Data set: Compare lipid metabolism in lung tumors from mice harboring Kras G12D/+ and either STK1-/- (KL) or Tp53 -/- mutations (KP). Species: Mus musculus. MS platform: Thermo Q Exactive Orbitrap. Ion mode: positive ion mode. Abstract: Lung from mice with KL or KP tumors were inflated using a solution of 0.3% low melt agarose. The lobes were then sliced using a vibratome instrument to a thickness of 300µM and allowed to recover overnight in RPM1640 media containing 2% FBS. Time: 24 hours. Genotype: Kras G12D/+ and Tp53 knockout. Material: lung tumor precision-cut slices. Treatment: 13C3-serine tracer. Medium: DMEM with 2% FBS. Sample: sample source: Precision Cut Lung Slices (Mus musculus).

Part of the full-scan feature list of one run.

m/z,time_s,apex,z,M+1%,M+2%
312.290,409,9.5e5,1,21,-
493.361,409,7.9e5,-,-,-
446.324,409,6.7e5,1,27,-
559.324,410,1.6e6,1,27,-
346.271,410,8.3e5,1,27,-
542.322,410,6.0e6,1,26,-
472.342,410,9.4e5,1,31,-
332.321,411,2.2e6,1,22,-
600.468,411,1.1e6,1,28,-
313.321,411,3.0e6,1,20,-
590.322,411,1.3e6,1,32,-
574.340,412,6.4e6,1,26,6
566.322,412,3.3e6,1,33,-
592.350,412,2.9e6,1,28,6
614.332,412,1.4e6,1,30,8
454.329,412,8.9e5,1,25,-
458.347,412,7.0e5,-,-,-
404.293,413,6.7e5,-,-,-
509.337,413,2.8e6,1,23,-
305.269,413,1.9e6,1,16,-
504.306,413,1.4e6,1,27,-
613.515,413,9.6e5,1,40,-
486.349,413,9.1e5,-,-,-
539.312,414,1.2e6,1,24,-
517.330,414,7.3e6,1,26,4
556.442,415,1.3e6,1,31,-
337.273,415,7.2e5,1,22,-
500.275,416,1.1e6,1,24,-
412.342,416,8.0e5,1,23,-
526.293,417,7.6e6,1,32,9
524.275,417,2.8e6,1,28,-
548.275,417,1.0e6,1,37,-
361.274,417,9.6e5,1,24,-
445.308,418,6.7e6,1,22,3
311.294,418,2.9e6,1,19,-
410.266,418,1.5e6,1,20,-
611.499,418,1.4e6,1,35,-
348.274,418,1.4e6,1,14,-
633.481,418,8.0e5,1,34,-
417.336,418,7.8e5,1,29,-
467.290,418,7.5e5,1,21,-
310.310,418,1.0e6,-,-,-
606.470,418,9.4e5,1,28,-
526.315,419,1.7e6,1,26,-
566.478,419,1.6e6,1,33,-
486.324,420,4.8e6,1,26,4
332.321,420,2.3e6,1,20,5
468.314,420,2.0e6,1,25,-
512.416,420,1.8e6,1,28,5
406.308,420,1.3e6,1,24,-
504.334,420,4.7e6,1,24,4
471.379,420,1.6e6,1,31,-
261.242,420,1.1e6,1,17,-
590.321,421,4.0e6,1,34,7
558.295,421,1.1e6,1,30,-
582.295,421,8.3e5,1,34,-
447.347,422,1.9e6,1,29,-
505.350,423,6.7e5,1,35,-
427.364,424,5.2e6,1,22,3
406.271,424,1.6e6,1,23,9
333.279,425,3.1e6,-,-,-
351.289,425,2.7e6,1,28,-
468.389,425,2.4e6,1,23,-
601.334,425,6.7e5,1,35,-
341.305,425,3.5e6,1,21,-
548.274,425,1.7e6,1,35,10
500.274,425,1.3e6,1,30,-
583.323,425,7.2e5,1,25,-
570.355,426,1.0e6,1,34,-
422.324,426,4.8e6,1,27,-
524.275,426,3.9e6,1,28,-
484.282,426,7.8e5,1,28,-
334.282,427,7.4e5,-,-,-
405.263,427,7.1e5,-,-,-
534.295,428,1.7e6,1,28,-
478.329,429,9.2e5,1,43,-
424.363,429,2.3e6,1,24,7
508.340,429,1.5e6,1,32,-
439.342,430,6.8e5,1,30,-
326.305,431,4.3e6,1,24,-
289.323,431,2.9e6,1,19,-
323.175,431,7.6e5,1,31,-
384.311,431,7.5e5,1,23,-
307.334,432,3.2e6,1,21,-
450.358,432,2.0e6,1,32,4
699.371,432,8.8e5,1,31,-
528.309,432,8.1e5,1,40,-
546.355,432,2.3e6,1,31,6
300.290,433,4.2e6,1,24,11
438.394,433,7.4e5,1,30,-
282.279,433,4.1e6,1,24,12
476.275,433,2.0e6,1,23,-
313.274,434,3.3e6,1,20,-
338.305,434,2.7e6,1,19,-
404.292,434,6.9e5,1,31,28
648.385,434,8.0e5,1,33,-
580.361,435,3.5e6,1,29,5
351.229,435,2.9e6,1,26,-
381.336,435,1.0e6,1,31,-
402.357,435,9.7e5,1,25,-
384.347,435,1.9e6,1,16,-
620.486,435,1.7e6,1,38,8
421.340,435,1.0e6,1,27,-
398.363,435,8.6e5,-,-,-
329.247,435,7.1e5,1,26,-
406.329,435,6.8e5,-,-,-
352.321,436,4.4e6,1,24,3
623.316,436,3.8e6,1,27,6
580.493,436,3.0e6,1,37,7
380.337,436,2.1e6,-,-,-
411.287,436,1.3e6,1,23,-
598.504,436,7.6e5,1,39,-
296.295,436,7.0e5,1,22,-
660.468,436,6.9e5,1,41,-
570.355,436,3.9e6,1,32,6
341.305,436,3.2e6,1,22,-
376.318,436,2.5e6,1,22,-
417.336,436,1.1e6,1,29,-
504.307,436,8.0e5,1,38,-
363.310,437,1.8e6,1,23,-
258.279,437,1.3e6,1,19,-
413.385,437,1.2e6,1,25,-
608.392,437,9.5e5,1,34,-
403.320,437,1.8e6,1,27,-
605.486,437,8.2e5,1,36,-
548.295,437,7.5e5,1,26,-
565.313,437,7.2e5,-,-,-
284.331,438,1.1e6,-,-,-
529.323,438,2.6e6,1,25,-
555.388,438,1.9e6,1,30,-
479.332,439,6.6e5,1,24,-
444.368,439,4.0e6,1,30,7
594.308,439,7.8e5,1,26,-
515.313,440,1.3e6,2,75,-
404.316,440,1.0e6,-,-,-
478.329,440,1.7e6,-,-,-
322.274,441,7.6e5,1,20,-
528.308,442,2.9e6,1,31,12
583.504,442,1.6e6,1,42,-
534.295,443,4.0e6,1,26,6
565.493,443,1.7e6,1,42,9
546.355,443,4.7e6,1,29,5
600.325,443,7.9e5,-,-,-
319.284,444,2.0e6,1,22,13
315.174,444,2.4e6,1,28,-
513.318,444,1.4e6,1,31,-
605.486,444,1.1e6,1,60,-
342.300,444,1.0e6,1,21,-
448.340,444,9.6e5,1,33,-
319.299,445,5.0e6,1,24,3
495.309,445,1.1e6,-,-,-
376.318,446,7.3e6,1,21,3
475.297,446,2.9e6,1,33,16
436.282,446,2.4e6,1,24,6
492.324,446,9.5e5,1,34,-
310.352,446,8.1e5,-,-,-
676.416,446,7.7e5,-,-,-
392.292,446,7.5e5,-,-,-
285.242,446,2.8e6,1,17,-
413.385,446,2.3e6,1,23,-
303.253,446,1.4e6,1,15,-
302.305,446,1.4e6,-,-,-
476.275,447,6.2e6,1,25,-
303.309,447,7.5e5,-,-,-
309.349,447,3.7e6,-,-,-
304.312,447,8.9e5,-,-,-
325.235,447,7.3e5,1,16,-
674.483,448,1.3e6,1,36,10
504.308,448,3.0e6,1,26,7
480.308,449,5.9e6,1,23,6
409.331,449,2.9e6,1,27,-
348.287,449,2.5e6,1,20,-
291.268,449,1.0e6,1,22,-
385.353,449,9.2e5,1,23,-
339.289,449,8.5e5,1,22,-
500.373,450,1.5e6,1,36,-
275.258,450,1.5e6,1,15,-
636.423,450,7.1e5,1,41,-
360.362,451,2.8e6,1,29,4
473.324,451,1.1e6,1,32,-
433.331,452,2.7e6,1,30,4
324.326,452,1.9e6,1,22,-
451.342,452,7.3e5,1,28,-
703.634,453,1.2e6,1,42,10
593.488,453,8.1e5,1,34,-
395.352,453,8.0e5,1,27,-
415.320,453,7.8e5,1,36,-
367.321,453,7.7e5,-,-,-
390.277,454,3.8e6,1,20,7
462.298,454,1.3e6,1,23,-
307.299,454,7.9e5,-,-,-
713.616,454,8.1e5,1,52,-
362.303,455,1.9e6,1,26,-
476.373,455,1.3e6,1,37,-
572.371,455,8.3e5,1,33,-
414.358,456,6.6e6,1,24,3
515.387,456,6.6e6,1,26,6
286.310,456,9.8e5,-,-,-
537.369,456,8.0e5,-,-,-
560.311,456,6.6e5,1,35,-
